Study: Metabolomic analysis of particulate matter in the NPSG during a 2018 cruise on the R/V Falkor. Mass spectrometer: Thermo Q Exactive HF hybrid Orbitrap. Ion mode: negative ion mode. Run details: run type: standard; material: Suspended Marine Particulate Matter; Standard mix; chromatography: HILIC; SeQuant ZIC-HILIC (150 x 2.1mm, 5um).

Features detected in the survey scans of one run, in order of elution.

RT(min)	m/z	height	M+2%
21.12	60.974	1.4e5	-
21.12	162.030	1.3e5	-
21.13	186.078	3.4e5	-
21.13	154.061	1.1e5	-
21.13	183.067	1.0e5	-
21.15	72.008	1.2e5	-
21.16	119.060	1.3e5	-
21.16	112.039	1.2e5	-
21.16	128.034	1.1e5	-
21.18	61.027	2.8e5	-
21.18	205.072	1.5e5	-
21.18	210.078	1.3e5	-
21.18	232.084	1.0e5	-
21.18	200.094	1.0e5	-
21.19	66.009	5.9e5	-
21.19	82.040	5.8e5	-
21.19	159.067	4.8e5	-
21.19	108.019	4.4e5	-
21.19	162.066	3.7e5	-
21.19	99.019	3.4e5	-
21.19	76.987	3.3e5	-
21.19	90.009	3.2e5	-
21.19	111.019	2.9e5	-
21.19	96.008	2.4e5	-
21.19	76.003	2.3e5	-
21.19	96.911	1.3e5	-
21.19	158.046	1.3e5	-
21.19	160.062	1.2e5	-
21.19	104.024	1.2e5	-
21.19	172.051	1.2e5	-
21.19	83.993	1.1e5	-
21.19	225.089	9.9e4	-
21.19	174.078	9.5e4	-
21.19	207.953	9.1e4	-
21.19	95.060	8.7e4	-
21.21	177.078	2.8e5	-
21.21	190.073	2.1e5	-
21.21	67.029	2.1e5	-
21.21	193.073	1.6e5	-
21.21	135.067	1.6e5	-
